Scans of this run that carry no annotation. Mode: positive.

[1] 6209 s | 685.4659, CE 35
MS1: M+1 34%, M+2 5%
585.528 100
391.228 58
571.441 55
373.251 42
317.297 37
335.317 31
667.612 21
586.557 17
333.184 17
572.456 15
389.419 12
545.286 10
599.467 9
392.282 6

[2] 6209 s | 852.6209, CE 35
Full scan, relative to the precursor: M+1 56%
785.476 100
543.322 89
491.540 74
545.414 73
685.222 69
681.555 61
799.658 50
559.364 49
834.490 46
685.881 46
803.696 45
669.801 44
391.378 35
527.636 33

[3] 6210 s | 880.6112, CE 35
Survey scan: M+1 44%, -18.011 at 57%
813.592 100
293.192 59
831.352 39
713.436 36
862.494 34
521.494 28
537.477 21
830.364 20
832.042 19
675.353 19
367.185 17
519.433 16
799.243 16
677.607 16

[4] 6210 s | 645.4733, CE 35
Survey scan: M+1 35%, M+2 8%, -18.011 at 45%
627.404 100
545.333 25
609.544 11
599.426 6
351.197 6
529.413 6
412.351 4
513.422 3
358.238 3
596.019 3

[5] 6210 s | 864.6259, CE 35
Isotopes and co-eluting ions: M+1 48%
797.585 100
505.385 41
643.622 40
815.201 39
691.640 35
847.287 35
503.430 27
779.607 23
846.383 21
423.333 21
521.328 21
829.707 18
743.125 15
523.422 14

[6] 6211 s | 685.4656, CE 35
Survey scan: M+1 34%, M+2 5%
585.437 100
571.450 66
391.363 49
373.266 45
317.327 39
335.226 30
667.534 12
586.451 11
333.268 10
389.320 9
545.545 7
601.562 7
572.567 6
649.266 6

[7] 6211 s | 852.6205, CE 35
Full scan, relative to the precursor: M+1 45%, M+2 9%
685.472 100
785.611 75
543.559 70
667.655 69
545.288 52
659.446 35
527.486 31
834.934 31
680.793 29
817.762 26
417.230 25
703.516 23
409.405 23
541.301 22

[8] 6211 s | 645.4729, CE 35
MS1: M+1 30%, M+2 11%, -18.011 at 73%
627.517 100
545.525 48
609.473 13
351.287 9
565.138 5
277.282 4
291.173 4
400.089 3
531.553 3
295.190 3
628.454 3

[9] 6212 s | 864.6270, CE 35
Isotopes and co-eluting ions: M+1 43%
797.554 100
691.599 52
815.483 48
743.149 37
847.296 36
643.570 32
521.355 32
505.420 23
779.523 22
829.654 16
423.388 16
293.299 16
811.671 15
523.189 14

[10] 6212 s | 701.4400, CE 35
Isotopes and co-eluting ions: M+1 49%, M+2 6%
683.081 100
684.126 39
528.483 38
432.667 24
615.625 22
666.631 19
365.190 18
529.268 18
279.115 17
413.481 15
652.608 14
286.852 13
405.737 13
559.507 12

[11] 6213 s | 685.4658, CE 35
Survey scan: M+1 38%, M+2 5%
585.475 100
391.322 61
373.295 57
335.313 51
571.529 47
317.252 41
333.240 16
667.439 11
545.577 10
586.644 9
389.409 8
572.493 4
617.709 4
559.519 4

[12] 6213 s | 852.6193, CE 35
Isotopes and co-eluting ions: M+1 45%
681.604 100
545.154 63
667.594 59
817.567 59
491.145 58
785.561 53
685.530 50
834.570 43
799.094 42
409.160 39
543.469 32
665.762 32
542.621 29
767.812 27

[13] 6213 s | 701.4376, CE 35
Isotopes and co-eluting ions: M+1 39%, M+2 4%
683.177 100
528.521 85
682.241 29
527.393 27
651.361 24
529.550 23
633.436 22
684.289 21
491.082 18
405.343 16
432.989 15
665.610 14
406.217 13
318.159 12

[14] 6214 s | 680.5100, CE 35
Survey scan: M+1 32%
647.400 100
629.591 58
633.431 48
664.653 46
597.375 29
425.450 25
611.564 24
627.608 19
405.444 18
665.584 18
351.303 18
601.610 18
651.438 18
577.528 17

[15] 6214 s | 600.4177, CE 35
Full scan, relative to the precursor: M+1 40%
520.483 100
582.472 81
581.775 47
352.408 37
551.420 31
508.371 26
325.201 24
507.340 22
221.273 18
567.977 17
502.603 16
463.494 16
454.312 15
237.218 15

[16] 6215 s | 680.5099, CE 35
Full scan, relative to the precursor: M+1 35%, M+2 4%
631.160 100
613.632 58
644.764 54
609.239 48
645.587 35
663.530 35
423.396 33
654.413 31
566.753 31
635.054 31
424.235 27
627.537 27
565.485 25
545.603 25

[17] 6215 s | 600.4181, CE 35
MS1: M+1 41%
520.371 100
352.237 43
582.436 39
583.440 23
507.461 15
551.620 14
463.330 12
550.824 12
221.164 12
581.424 11
286.280 8
313.283 7
237.202 7
425.380 7

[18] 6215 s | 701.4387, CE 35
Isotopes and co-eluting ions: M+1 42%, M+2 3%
683.289 100
528.422 37
633.573 18
406.361 16
433.246 16
684.278 12
523.364 12
529.412 11
469.367 11
643.747 10
405.342 10
421.172 9
526.556 9
589.801 9

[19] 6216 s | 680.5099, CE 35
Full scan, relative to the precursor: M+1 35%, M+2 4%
633.261 100
629.408 91
647.329 65
663.479 53
369.412 49
425.429 46
387.386 37
664.475 33
331.241 33
430.365 32
611.355 31
351.124 27
596.561 27
327.397 25

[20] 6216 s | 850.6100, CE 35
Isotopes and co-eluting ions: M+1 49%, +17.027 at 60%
797.622 100
832.976 88
815.503 68
831.992 56
791.155 55
643.585 31
701.561 29
782.872 28
801.706 24
783.826 23
691.502 22
507.419 21
800.869 21
677.524 20

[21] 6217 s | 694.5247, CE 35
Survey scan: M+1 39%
545.384 100
627.414 51
645.396 11
505.312 8
663.440 5
677.053 5
351.347 5
609.436 4
644.494 4

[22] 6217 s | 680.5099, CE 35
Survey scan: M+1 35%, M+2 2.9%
663.164 100
631.471 93
423.401 57
645.579 47
627.496 41
643.867 40
613.118 38
662.033 36
367.391 35
545.499 32
506.415 24
571.264 24
617.348 22
507.386 22

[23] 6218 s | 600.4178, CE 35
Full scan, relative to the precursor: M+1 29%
520.451 100
582.422 49
352.349 33
237.134 20
325.211 16
463.331 16
221.076 14
414.370 12
551.393 12
550.326 12
581.580 10
583.313 9
502.351 9
507.432 9

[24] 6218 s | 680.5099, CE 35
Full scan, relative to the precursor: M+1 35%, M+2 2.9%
647.136 100
633.555 96
663.858 91
629.438 80
651.466 60
389.463 49
619.393 39
373.340 36
333.282 34
595.541 32
347.423 28
637.667 27
561.637 25
665.462 24

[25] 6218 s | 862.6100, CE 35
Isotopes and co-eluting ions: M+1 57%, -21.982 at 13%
795.611 100
641.571 44
813.565 40
777.673 40
521.505 32
293.210 24
812.643 21
519.544 17
695.612 15
623.661 13
794.339 12
501.578 10
844.329 10
697.396 9

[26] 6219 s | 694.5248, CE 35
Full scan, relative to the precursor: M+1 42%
545.386 100
627.423 45
645.388 13
663.467 8
505.412 7
644.414 5
351.257 4
677.171 3
609.546 3

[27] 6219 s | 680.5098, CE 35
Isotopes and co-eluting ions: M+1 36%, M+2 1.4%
367.344 100
423.317 82
627.400 77
662.455 72
663.406 60
645.513 53
631.436 48
653.383 46
617.513 40
545.646 36
507.504 34
583.442 34
595.455 30
649.260 30

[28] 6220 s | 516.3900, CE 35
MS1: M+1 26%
341.257 100
327.347 74
499.311 8
467.542 8
484.996 7
449.160 7
425.051 5
323.013 4
483.438 4
251.238 4
204.805 4

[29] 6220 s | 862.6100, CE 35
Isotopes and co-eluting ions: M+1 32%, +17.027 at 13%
795.532 100
521.408 69
641.468 53
813.401 39
777.639 24
505.398 18
844.622 18
519.505 18
503.342 16
798.730 10
623.617 9
759.587 9
831.056 9
725.693 8

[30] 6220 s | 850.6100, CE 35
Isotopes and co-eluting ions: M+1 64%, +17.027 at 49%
797.703 100
801.691 76
783.632 58
815.530 47
833.305 41
643.437 39
832.158 36
507.558 31
834.257 29
541.383 28
663.403 24
691.428 23
769.406 23
814.923 23

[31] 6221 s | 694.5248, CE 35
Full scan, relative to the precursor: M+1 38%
545.403 100
627.429 47
645.548 14
663.516 8
644.538 7
505.448 6
677.242 5
351.406 5
609.320 4

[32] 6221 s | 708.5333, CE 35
677.258 100
545.469 68
627.470 34
505.337 32
383.406 15
663.448 9
351.411 6
645.544 6
644.551 5
659.585 5
277.208 4
641.519 3

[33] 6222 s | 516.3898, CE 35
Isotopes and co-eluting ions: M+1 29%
341.288 100
327.277 62
485.115 7
467.304 7
449.177 4
373.368 3

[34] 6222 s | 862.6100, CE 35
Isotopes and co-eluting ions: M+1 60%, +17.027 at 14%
795.612 100
521.395 57
641.518 37
777.497 29
505.336 25
813.713 18
519.516 16
715.541 14
713.389 14
623.562 12
813.023 11
844.767 10
503.279 10
697.123 9

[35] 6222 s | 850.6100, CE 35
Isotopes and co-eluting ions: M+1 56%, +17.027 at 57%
797.585 100
815.461 72
783.493 67
643.573 63
833.378 47
507.431 40
801.625 37
701.524 34
691.550 34
519.435 27
293.285 26
832.539 26
791.439 24
683.532 24

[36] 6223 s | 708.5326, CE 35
677.376 100
545.401 76
505.457 39
627.475 38
383.299 18
676.706 17
645.431 10
663.330 10
644.534 9
659.352 8
626.837 5
351.203 4
641.566 4
609.538 4

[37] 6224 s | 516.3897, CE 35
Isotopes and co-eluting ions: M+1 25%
341.316 100
327.330 57
485.385 5
498.235 5
359.279 4
467.309 4

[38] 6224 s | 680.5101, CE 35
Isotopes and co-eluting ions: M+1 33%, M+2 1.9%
663.556 100
595.475 65
632.434 40
367.319 39
347.275 38
425.279 26
662.646 26
383.317 24
551.311 23
617.378 23
368.701 21
369.363 19
613.718 19
653.364 18

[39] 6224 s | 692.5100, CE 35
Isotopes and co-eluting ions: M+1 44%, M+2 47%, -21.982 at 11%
643.525 100
661.390 10
625.434 8
545.500 5
293.209 3

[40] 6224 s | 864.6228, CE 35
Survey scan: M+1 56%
799.596 100
677.211 60
798.652 54
505.446 40
506.619 29
522.436 29
692.145 28
817.401 27
545.355 25
693.338 23
645.515 23
699.636 23
816.224 22
521.387 19

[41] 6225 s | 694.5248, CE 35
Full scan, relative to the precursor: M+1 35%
546.407 100
545.415 70
628.465 57
627.468 32
646.520 19
664.474 13
645.488 13
677.790 9
609.642 6
610.649 5
351.380 5
506.388 4
663.451 4
505.350 4

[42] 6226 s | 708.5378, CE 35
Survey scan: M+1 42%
677.315 100
545.423 85
627.525 44
505.364 43
383.386 12
663.150 10
645.516 10
644.559 10
659.413 8
609.566 6
351.338 6
690.014 3

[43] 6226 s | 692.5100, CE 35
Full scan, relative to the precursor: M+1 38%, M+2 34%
643.530 100
642.898 6
545.464 6
661.350 5
543.353 3
625.659 3
367.414 3

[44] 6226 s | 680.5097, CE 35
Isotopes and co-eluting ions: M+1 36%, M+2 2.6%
663.075 100
367.423 93
653.521 74
663.701 70
595.611 70
631.573 66
613.416 61
425.011 52
646.402 52
632.409 52
459.448 49
655.103 49
645.650 48
611.641 38

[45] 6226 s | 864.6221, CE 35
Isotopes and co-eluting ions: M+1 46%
799.573 100
798.603 37
817.447 29
692.497 29
505.395 26
677.381 24
522.499 21
816.388 20
813.396 20
781.566 19
523.564 18
383.437 17
848.796 16
423.429 16

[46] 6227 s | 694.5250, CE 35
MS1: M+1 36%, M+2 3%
545.424 100
546.413 63
627.476 47
628.516 27
645.351 20
664.344 10
646.552 9
505.373 6
663.439 6
351.367 5
610.547 4
609.514 3
678.452 3
677.576 3

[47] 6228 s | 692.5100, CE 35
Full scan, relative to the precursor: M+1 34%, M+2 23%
643.541 100
661.332 5
545.470 5
625.614 5
351.242 5
293.256 3

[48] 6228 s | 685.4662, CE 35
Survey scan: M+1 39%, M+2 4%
585.495 100
391.286 92
571.487 76
335.280 47
373.292 42
572.451 42
317.315 39
586.539 31
392.374 21
374.297 15
318.346 14
389.166 10
641.176 10
667.488 9

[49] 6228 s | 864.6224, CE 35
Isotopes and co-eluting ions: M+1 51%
798.675 100
691.490 79
797.627 68
692.601 50
815.373 49
816.405 42
716.692 38
506.495 32
644.389 25
521.533 22
676.312 18
522.288 17
558.582 16
381.158 15

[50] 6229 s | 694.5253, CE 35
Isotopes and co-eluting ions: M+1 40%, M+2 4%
546.395 100
545.417 71
628.486 70
646.511 21
627.500 17
664.456 13
645.432 12
506.446 7
663.515 7
383.305 5
678.385 5
514.628 4
527.439 3
528.428 3

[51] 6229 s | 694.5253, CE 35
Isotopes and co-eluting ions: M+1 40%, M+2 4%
629.523 100
546.462 75
547.498 69
628.715 43
611.543 32
647.475 28
545.681 25
491.572 22
531.631 21
678.434 16
646.522 13
523.362 12
610.852 9
353.243 9

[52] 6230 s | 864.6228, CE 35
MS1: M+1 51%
798.647 100
816.451 74
692.405 61
797.584 46
691.510 39
643.591 38
815.391 33
521.506 30
505.237 24
644.608 20
506.506 18
847.521 16
848.478 15
522.384 15

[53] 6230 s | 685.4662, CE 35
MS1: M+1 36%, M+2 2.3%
585.553 100
391.381 79
586.567 76
571.452 71
373.266 62
335.237 61
317.349 58
572.489 39
392.379 29
667.804 23
374.376 20
668.579 16
318.229 15
390.663 15

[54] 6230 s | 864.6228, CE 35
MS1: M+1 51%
799.681 100
505.525 56
817.339 48
693.618 39
798.627 37
699.510 27
717.302 26
781.539 23
603.547 17
831.540 16
383.270 15
681.457 14
506.658 14
683.421 14

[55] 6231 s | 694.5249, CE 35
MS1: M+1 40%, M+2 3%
547.484 100
629.475 89
546.475 50
647.347 48
611.510 46
491.581 30
531.449 22
545.391 21
628.864 21
603.596 12
665.414 12
679.445 11
521.649 11
678.718 9

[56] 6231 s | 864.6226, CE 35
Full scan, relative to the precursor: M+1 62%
798.685 100
816.477 72
692.398 65
691.379 43
521.533 39
797.515 39
848.297 26
644.530 24
643.608 23
815.671 20
505.567 19
681.545 12
744.571 11
700.194 11

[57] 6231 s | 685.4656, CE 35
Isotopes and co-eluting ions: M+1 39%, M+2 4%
585.476 100
391.371 80
373.352 65
586.459 60
571.507 51
335.321 47
317.296 42
668.530 27
626.262 24
374.421 23
655.383 18
667.574 17
349.432 14
637.478 14

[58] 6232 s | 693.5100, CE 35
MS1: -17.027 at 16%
644.495 100
643.548 30
626.601 6
662.049 6
625.301 5
368.333 5
546.581 4
544.478 4
645.139 4
352.363 4

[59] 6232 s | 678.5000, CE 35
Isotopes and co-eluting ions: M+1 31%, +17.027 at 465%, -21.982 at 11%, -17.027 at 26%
643.664 100
611.402 77
661.375 63
506.422 59
660.685 58
505.212 50
366.925 34
629.124 30
423.334 28
646.562 26
642.956 23
647.352 20
553.567 19
503.598 18

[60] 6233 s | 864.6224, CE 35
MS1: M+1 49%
797.654 100
815.306 73
691.525 63
643.470 43
521.436 27
796.804 25
503.441 16
293.255 14
779.682 14
519.857 14
829.863 12
847.524 10
811.650 10
673.489 9

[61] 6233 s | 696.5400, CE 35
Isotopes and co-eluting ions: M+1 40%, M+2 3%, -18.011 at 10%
629.499 100
611.633 63
546.408 61
547.427 55
531.550 46
647.460 42
491.409 35
665.539 22
545.402 19
646.376 19
628.392 19
515.387 15
529.472 14
661.622 11

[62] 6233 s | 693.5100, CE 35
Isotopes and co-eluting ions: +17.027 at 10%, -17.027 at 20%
644.585 100
643.511 40
351.315 7
544.516 5
661.653 4
662.380 4
675.524 3
625.959 3

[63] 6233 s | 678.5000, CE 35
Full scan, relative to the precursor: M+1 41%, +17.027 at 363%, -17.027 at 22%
661.044 100
643.479 64
611.602 49
659.970 39
367.334 35
506.415 35
622.145 27
505.309 27
629.424 25
635.505 24
647.482 22
607.485 21
475.411 21
473.338 17

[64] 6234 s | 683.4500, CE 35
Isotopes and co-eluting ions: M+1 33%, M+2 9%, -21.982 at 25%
373.287 100
389.368 58
317.301 31
333.343 23
665.569 21
655.040 17
664.605 17
612.467 15
615.673 14
545.606 14
655.953 13
430.322 11
634.212 11
583.457 10

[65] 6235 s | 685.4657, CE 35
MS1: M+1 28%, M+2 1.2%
391.350 100
585.500 93
317.193 88
571.470 80
373.292 76
335.253 69
667.297 35
374.265 21
333.377 21
389.283 19
545.445 18
572.500 14
512.526 14
641.715 13

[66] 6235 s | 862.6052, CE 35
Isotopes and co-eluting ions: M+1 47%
797.762 100
691.469 59
815.445 45
643.482 25
505.401 19
521.397 16
779.568 11
796.877 11
673.561 11
811.489 11
847.095 10
743.339 10
503.345 8
520.570 8

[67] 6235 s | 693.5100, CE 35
644.462 100
643.387 13
662.505 9
626.292 7
351.317 5
544.415 4
546.390 4

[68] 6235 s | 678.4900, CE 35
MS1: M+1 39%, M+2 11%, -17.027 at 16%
643.501 100
611.419 73
660.843 66
506.528 42
423.446 29
301.058 29
661.484 28
550.659 27
347.406 26
576.519 23
535.571 20
659.381 18
481.483 17
545.463 17

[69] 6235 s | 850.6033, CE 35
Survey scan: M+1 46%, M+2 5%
543.415 100
681.566 71
785.516 57
521.910 30
703.577 28
803.381 26
545.574 26
699.659 25
685.518 24
527.381 20
542.545 19
508.555 19
767.745 17
491.538 16

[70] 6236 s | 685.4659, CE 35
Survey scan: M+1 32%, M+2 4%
373.383 100
391.401 96
585.452 78
317.088 58
335.276 48
571.596 47
667.623 38
586.511 25
333.393 19
389.263 16
604.637 13
641.538 13
636.388 12
318.071 11

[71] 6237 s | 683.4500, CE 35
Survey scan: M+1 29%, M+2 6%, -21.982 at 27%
317.298 100
651.240 72
333.166 57
633.132 47
655.539 45
389.435 41
267.132 41
461.430 34
563.638 34
351.245 34
217.118 30
664.602 24
318.268 20
190.936 18

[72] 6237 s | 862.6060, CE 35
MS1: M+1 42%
797.630 100
815.353 83
691.575 62
521.315 34
847.433 29
643.487 28
743.233 17
779.634 16
505.326 16
846.631 14
811.432 14
829.463 13
503.318 12
625.602 10

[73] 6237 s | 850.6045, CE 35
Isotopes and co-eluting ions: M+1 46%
681.578 100
543.427 66
703.420 48
803.753 46
541.492 40
491.454 31
834.482 31
545.359 30
785.675 28
685.348 24
643.627 24
739.570 23
784.467 22
686.378 22

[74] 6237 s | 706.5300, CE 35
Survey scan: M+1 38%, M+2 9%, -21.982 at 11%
643.565 100
625.513 8
545.254 7
543.359 5
688.863 5
367.287 5
661.454 3

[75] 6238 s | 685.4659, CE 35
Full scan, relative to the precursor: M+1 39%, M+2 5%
585.459 100
373.280 70
391.358 67
317.309 48
571.514 42
335.345 42
667.317 22
586.470 20
389.326 19
318.250 13
572.598 12
375.387 10
374.278 9
656.859 8

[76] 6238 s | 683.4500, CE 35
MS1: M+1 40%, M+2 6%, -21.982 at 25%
373.378 100
317.272 88
389.355 74
333.326 55
655.393 45
665.472 32
633.352 29
347.235 16
619.659 16
656.624 12
636.432 10
630.533 10
615.543 9
651.433 9

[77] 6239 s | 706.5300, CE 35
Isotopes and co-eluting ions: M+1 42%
643.502 100
625.462 6
367.229 6
657.460 5

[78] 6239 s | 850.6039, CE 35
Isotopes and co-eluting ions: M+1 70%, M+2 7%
681.485 100
543.385 96
785.397 71
749.554 50
703.023 48
685.427 46
545.503 46
559.426 42
505.345 39
799.892 35
645.577 29
541.420 27
803.345 26
816.817 26

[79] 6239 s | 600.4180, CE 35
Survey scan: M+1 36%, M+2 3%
520.301 100
582.566 68
352.328 41
583.361 40
551.397 39
533.025 39
325.400 37
489.949 30
549.340 20
564.324 19
569.326 19
515.499 18
507.309 18
565.319 15

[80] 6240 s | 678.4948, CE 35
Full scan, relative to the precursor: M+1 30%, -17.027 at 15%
367.320 100
423.255 99
645.477 92
663.451 63
662.743 51
648.863 51
368.409 40
424.346 37
507.480 32
631.331 31
545.375 29
594.814 27
627.407 20
653.665 19

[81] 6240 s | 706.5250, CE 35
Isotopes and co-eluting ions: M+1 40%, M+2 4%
643.517 100
642.904 8
367.268 5
661.219 4
625.617 3

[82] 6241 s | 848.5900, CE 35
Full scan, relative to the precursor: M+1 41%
831.214 100
785.638 26
781.235 25
830.426 24
799.847 20
795.252 19
701.615 18
507.097 17
503.354 15
715.485 14
659.344 9
713.320 9
788.695 9
458.946 8

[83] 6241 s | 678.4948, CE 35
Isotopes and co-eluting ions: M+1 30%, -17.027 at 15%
423.365 100
367.240 85
644.635 65
661.588 59
612.127 38
475.057 21
589.616 15
349.013 14
630.402 13
662.217 11
424.337 10
593.135 9
570.154 9
594.682 9

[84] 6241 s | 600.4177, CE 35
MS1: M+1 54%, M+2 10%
520.399 100
582.103 28
508.428 20
554.414 20
227.252 19
583.129 19
533.542 19
383.243 18
285.773 18
507.523 17
221.252 15
564.671 15
274.009 13
553.389 12

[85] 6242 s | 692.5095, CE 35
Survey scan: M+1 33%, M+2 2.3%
644.531 100
545.375 62
645.500 40
627.554 32
663.443 19
609.488 8
626.743 6
662.229 6
505.429 4
546.489 4
351.311 4

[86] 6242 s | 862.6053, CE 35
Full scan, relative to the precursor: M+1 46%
795.490 100
521.299 72
813.510 59
519.433 47
505.312 40
641.513 30
844.309 27
561.480 26
715.596 26
777.546 25
503.375 23
293.358 23
713.522 17
501.243 15

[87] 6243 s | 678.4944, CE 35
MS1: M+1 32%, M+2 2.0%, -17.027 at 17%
367.286 100
662.369 62
423.404 60
631.489 38
663.423 38
424.346 32
593.690 26
491.466 21
649.447 20
507.440 18
368.333 17
645.477 16
644.423 12
613.404 10

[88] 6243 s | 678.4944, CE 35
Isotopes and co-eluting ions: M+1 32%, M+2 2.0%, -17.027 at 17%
367.305 100
423.252 63
593.650 28
661.407 27
626.226 23
507.075 21
644.511 21
424.269 19
260.121 16
662.307 11
619.546 8
278.110 8
446.831 7
591.434 7

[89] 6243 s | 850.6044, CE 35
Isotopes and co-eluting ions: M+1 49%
507.562 100
643.420 86
783.486 82
701.614 71
801.483 43
491.325 39
543.540 37
800.515 37
814.552 36
832.743 29
815.251 27
561.419 26
765.338 26
473.329 24

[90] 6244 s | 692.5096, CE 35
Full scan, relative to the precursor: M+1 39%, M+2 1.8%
644.512 100
545.378 75
645.507 60
663.425 31
627.532 30
643.785 11
626.717 9
662.200 7
609.518 7
546.518 6
505.290 6
351.287 4

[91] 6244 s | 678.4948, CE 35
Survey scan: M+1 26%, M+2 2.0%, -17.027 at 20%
423.308 100
367.279 75
661.635 44
644.590 31
662.561 21
593.644 16
647.700 9
629.730 8
612.473 7
611.417 7
507.496 6
660.745 6
643.423 6
577.602 6

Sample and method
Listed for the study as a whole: food metagenome, blank sample
Mass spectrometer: LTQ-FT (Thermo Fisher Scientific)
Run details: food: Tofu; organism: food metagenome
Data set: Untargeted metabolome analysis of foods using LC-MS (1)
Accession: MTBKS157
